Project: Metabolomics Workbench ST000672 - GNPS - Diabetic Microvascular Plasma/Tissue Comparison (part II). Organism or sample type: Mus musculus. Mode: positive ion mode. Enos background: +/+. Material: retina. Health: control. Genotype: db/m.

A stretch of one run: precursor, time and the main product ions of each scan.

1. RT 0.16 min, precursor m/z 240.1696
mz:73.0257; int:5 | mz:84.0777; int:7 | mz:85.0368; int:49 | mz:88.1088; int:4 | mz:89.0564; int:3 | mz:127.0815; int:100 | mz:149.0177; int:8 | mz:153.0948; int:7 | mz:155.1106; int:5 | mz:164.0717; int:4 | mz:180.9700; int:11 | mz:181.0882; int:4 | mz:195.1137; int:16 | mz:198.0805; int:12 | mz:198.1144; int:14 | mz:198.1506; int:3 | mz:223.1102; int:23 | mz:223.1456; int:7

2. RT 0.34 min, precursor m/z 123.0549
mz:51.0208; int:3 | mz:51.0270; int:4 | mz:52.0156; int:2 | mz:53.0377; int:15 | mz:77.0340; int:2 | mz:78.0317; int:43 | mz:79.0382; int:4 | mz:80.0466; int:100 | mz:96.0397; int:8 | mz:104.9893; int:13 | mz:105.0524; int:2 | mz:106.0248; int:10 | mz:108.0656; int:7

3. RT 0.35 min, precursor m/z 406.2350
mz:77.9684; int:16 | mz:160.0387; int:12 | mz:186.9927; int:17 | mz:226.1186; int:37 | mz:241.9678; int:29 | mz:241.9744; int:29 | mz:241.9975; int:96 | mz:242.1364; int:19 | mz:261.1176; int:30 | mz:262.9843; int:30 | mz:265.0954; int:20 | mz:301.0987; int:32 | mz:323.1443; int:22 | mz:324.0126; int:83 | mz:324.0482; int:100 | mz:335.1610; int:23 | mz:345.9884; int:69 | mz:389.1238; int:49

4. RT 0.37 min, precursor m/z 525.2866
mz:186.9950; int:1 | mz:197.0003; int:1 | mz:262.9803; int:2 | mz:278.8966; int:1 | mz:278.9551; int:10 | mz:278.9957; int:1 | mz:279.0973; int:1 | mz:284.9785; int:1 | mz:344.9865; int:2 | mz:345.0905; int:1 | mz:360.9586; int:29 | mz:361.0031; int:1 | mz:361.1240; int:1 | mz:376.9356; int:1 | mz:442.9525; int:3 | mz:443.1136; int:1 | mz:525.2847; int:100

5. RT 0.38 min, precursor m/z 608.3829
mz:133.0868; int:4 | mz:136.9387; int:3 | mz:177.1143; int:5 | mz:218.9476; int:1 | mz:221.1417; int:6 | mz:276.9037; int:2 | mz:284.9693; int:2 | mz:360.9590; int:2 | mz:361.9652; int:4 | mz:407.1109; int:2 | mz:409.1468; int:2 | mz:413.1491; int:1 | mz:431.2680; int:3 | mz:448.9903; int:4 | mz:525.9667; int:2 | mz:526.2985; int:5 | mz:591.3697; int:23 | mz:608.3831; int:100

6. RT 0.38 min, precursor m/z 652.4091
mz:133.0856; int:6 | mz:136.9389; int:7 | mz:177.1071; int:8 | mz:218.9427; int:6 | mz:300.9408; int:8 | mz:300.9591; int:5 | mz:314.9854; int:6 | mz:316.9154; int:6 | mz:387.1245; int:7 | mz:406.1332; int:7 | mz:407.1436; int:7 | mz:437.2150; int:8 | mz:524.9637; int:6 | mz:570.3401; int:6 | mz:622.3872; int:7 | mz:634.3438; int:11 | mz:635.3825; int:36 | mz:652.4142; int:100

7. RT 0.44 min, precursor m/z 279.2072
mz:98.9767; int:69 | mz:123.1185; int:11 | mz:140.0712; int:2 | mz:149.0235; int:24 | mz:152.0776; int:2 | mz:158.9971; int:45 | mz:159.0327; int:42 | mz:173.0518; int:2 | mz:177.0021; int:2 | mz:177.0407; int:2 | mz:178.1227; int:3 | mz:188.1046; int:2 | mz:201.0465; int:17 | mz:206.1162; int:26 | mz:219.0162; int:8 | mz:219.0529; int:17 | mz:219.0885; int:11 | mz:279.2061; int:100

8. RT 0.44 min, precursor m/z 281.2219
mz:81.0710; int:3 | mz:84.0800; int:1 | mz:85.0398; int:1 | mz:97.0665; int:1 | mz:98.9772; int:1 | mz:100.9774; int:1 | mz:110.0642; int:1 | mz:119.0500; int:1 | mz:123.1182; int:13 | mz:140.1459; int:1 | mz:142.0892; int:2 | mz:158.9969; int:1 | mz:180.1400; int:2 | mz:208.1330; int:26 | mz:221.0618; int:1 | mz:223.1210; int:1 | mz:239.1563; int:1 | mz:281.2222; int:100

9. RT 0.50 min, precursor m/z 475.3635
mz:88.1134; int:10 | mz:89.1163; int:2 | mz:100.1133; int:7 | mz:302.1859; int:3 | mz:376.2601; int:82 | mz:475.3646; int:100

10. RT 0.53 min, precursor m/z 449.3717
mz:74.0986; int:78 | mz:293.1899; int:4 | mz:376.2597; int:100 | mz:432.2079; int:8

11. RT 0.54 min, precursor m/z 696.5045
mz:248.1671; int:8 | mz:310.2397; int:5 | mz:310.2504; int:2 | mz:310.2587; int:2 | mz:321.2534; int:100 | mz:398.2449; int:3 | mz:409.1611; int:28 | mz:696.5012; int:56

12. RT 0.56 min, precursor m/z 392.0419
mz:57.0730; int:6 | mz:88.1143; int:8 | mz:149.0238; int:100 | mz:150.0257; int:23 | mz:167.0368; int:19 | mz:168.0390; int:13 | mz:247.0529; int:5 | mz:271.9398; int:19 | mz:272.1318; int:16 | mz:302.1829; int:3 | mz:308.1971; int:4 | mz:357.2240; int:16 | mz:374.2269; int:3 | mz:374.2473; int:27 | mz:375.2519; int:51 | mz:375.2788; int:16 | mz:376.2571; int:59 | mz:376.2888; int:10

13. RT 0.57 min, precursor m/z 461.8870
mz:88.1120; int:4 | mz:119.0864; int:74 | mz:120.0879; int:13 | mz:121.0679; int:3 | mz:127.0379; int:3 | mz:135.0789; int:8 | mz:136.0828; int:28 | mz:341.0209; int:35 | mz:416.2157; int:100 | mz:417.2265; int:25 | mz:445.1262; int:17

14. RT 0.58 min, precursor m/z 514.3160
mz:55.0582; int:1 | mz:83.0878; int:2 | mz:100.1137; int:15 | mz:119.0868; int:7 | mz:135.0805; int:2 | mz:139.1276; int:1 | mz:281.1408; int:1 | mz:295.1213; int:1 | mz:397.2029; int:1 | mz:415.2117; int:15 | mz:512.6828; int:1 | mz:514.3175; int:100

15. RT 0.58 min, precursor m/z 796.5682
mz:376.2610; int:39 | mz:409.1624; int:47 | mz:410.1664; int:50 | mz:421.3186; int:100 | mz:796.5657; int:13

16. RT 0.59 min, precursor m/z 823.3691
mz:409.1620; int:30 | mz:437.1939; int:100 | mz:823.3659; int:33

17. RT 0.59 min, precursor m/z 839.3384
mz:88.1140; int:3 | mz:425.1382; int:5 | mz:453.1664; int:17 | mz:463.3653; int:88 | mz:464.3680; int:100 | mz:839.3354; int:3

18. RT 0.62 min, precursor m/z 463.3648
mz:88.1143; int:69 | mz:376.2603; int:15 | mz:463.3639; int:100

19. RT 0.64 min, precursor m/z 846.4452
mz:119.0862; int:11 | mz:135.0799; int:3 | mz:281.1368; int:5 | mz:295.1162; int:2 | mz:397.1950; int:2 | mz:415.2117; int:100 | mz:432.2379; int:46 | mz:846.4380; int:29

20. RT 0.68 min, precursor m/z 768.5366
mz:376.2608; int:100 | mz:393.2873; int:61 | mz:751.5100; int:12 | mz:768.5381; int:24

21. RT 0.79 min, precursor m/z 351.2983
mz:81.0716; int:1 | mz:123.1167; int:9 | mz:127.0860; int:2 | mz:197.1275; int:2 | mz:212.1654; int:3 | mz:250.2177; int:2 | mz:260.1910; int:1 | mz:260.2067; int:1 | mz:268.1208; int:1 | mz:268.1630; int:1 | mz:274.9726; int:1 | mz:277.1987; int:1 | mz:278.2119; int:27 | mz:309.1955; int:2 | mz:333.2053; int:1 | mz:333.2460; int:1 | mz:334.2582; int:14 | mz:351.3002; int:100

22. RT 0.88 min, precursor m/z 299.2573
mz:59.0664; int:6 | mz:69.0755; int:6 | mz:81.0771; int:8 | mz:88.1140; int:11 | mz:95.0870; int:11 | mz:96.9515; int:14 | mz:99.0830; int:8 | mz:123.1132; int:11 | mz:130.9380; int:74 | mz:187.0011; int:69 | mz:212.1393; int:10 | mz:239.1340; int:27 | mz:243.0621; int:43 | mz:245.2240; int:16 | mz:253.2583; int:8 | mz:263.2292; int:21 | mz:281.2480; int:100 | mz:299.2610; int:54

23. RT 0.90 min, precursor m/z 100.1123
mz:53.0434; int:4 | mz:55.0577; int:100 | mz:83.0878; int:70 | mz:100.1149; int:86

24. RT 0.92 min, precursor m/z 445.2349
mz:59.0632; int:15 | mz:102.1330; int:4 | mz:178.0937; int:4 | mz:185.1137; int:4 | mz:202.9547; int:7 | mz:220.9099; int:1 | mz:220.9764; int:3 | mz:220.9823; int:5 | mz:262.9454; int:3 | mz:296.8792; int:1 | mz:296.9911; int:4 | mz:315.1804; int:1 | mz:333.1057; int:6 | mz:338.9312; int:5 | mz:353.1994; int:10 | mz:428.2976; int:6 | mz:428.3250; int:14 | mz:445.2308; int:100

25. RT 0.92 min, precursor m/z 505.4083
mz:88.1123; int:12 | mz:105.0718; int:1 | mz:133.0898; int:1 | mz:239.1515; int:6 | mz:377.4455; int:1 | mz:383.1139; int:3 | mz:404.2667; int:3 | mz:407.3345; int:1 | mz:408.3430; int:28 | mz:418.3039; int:5 | mz:418.3278; int:1 | mz:425.3632; int:18 | mz:425.3858; int:2 | mz:445.1660; int:6 | mz:503.7883; int:3 | mz:505.4088; int:100

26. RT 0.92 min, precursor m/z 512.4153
mz:89.0644; int:4 | mz:119.0889; int:7 | mz:133.0865; int:15 | mz:177.1156; int:4 | mz:216.0537; int:5 | mz:327.1993; int:40 | mz:333.1350; int:3 | mz:351.1189; int:3 | mz:393.1274; int:3 | mz:393.1495; int:6 | mz:394.1492; int:20 | mz:434.1593; int:6 | mz:434.1823; int:3 | mz:452.2319; int:4 | mz:479.3515; int:3 | mz:495.3860; int:11 | mz:510.7931; int:2 | mz:512.4152; int:100

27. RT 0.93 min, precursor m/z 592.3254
mz:88.1130; int:21 | mz:257.2490; int:6 | mz:301.2764; int:3 | mz:495.3838; int:32 | mz:495.4518; int:6 | mz:512.4163; int:100 | mz:592.3246; int:78

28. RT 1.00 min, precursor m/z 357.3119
mz:59.0633; int:100 | mz:88.1121; int:43 | mz:127.0880; int:4 | mz:148.9018; int:13 | mz:190.9477; int:5 | mz:227.1225; int:5 | mz:228.1269; int:32 | mz:228.1372; int:5 | mz:237.0016; int:43 | mz:255.9683; int:75 | mz:256.9605; int:33 | mz:296.9204; int:18 | mz:296.9508; int:12 | mz:297.1978; int:18 | mz:298.1621; int:18 | mz:338.9701; int:26 | mz:340.1769; int:13 | mz:340.3507; int:19

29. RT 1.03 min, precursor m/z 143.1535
mz:59.0632; int:36 | mz:60.0476; int:10 | mz:82.9952; int:4 | mz:84.0816; int:22 | mz:99.0445; int:2 | mz:101.0407; int:5 | mz:101.1094; int:46 | mz:101.9500; int:1 | mz:102.0927; int:15 | mz:125.1093; int:5 | mz:143.1553; int:100

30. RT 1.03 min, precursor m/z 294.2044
mz:57.0750; int:16 | mz:84.0810; int:20 | mz:88.1161; int:15 | mz:145.0630; int:13 | mz:146.0728; int:13 | mz:157.0493; int:22 | mz:157.0999; int:16 | mz:161.0943; int:87 | mz:164.0736; int:11 | mz:193.1021; int:22 | mz:203.1078; int:59 | mz:221.1174; int:100 | mz:235.1616; int:17 | mz:252.1743; int:17 | mz:266.2255; int:11 | mz:277.1737; int:75 | mz:277.2208; int:30 | mz:294.2081; int:68
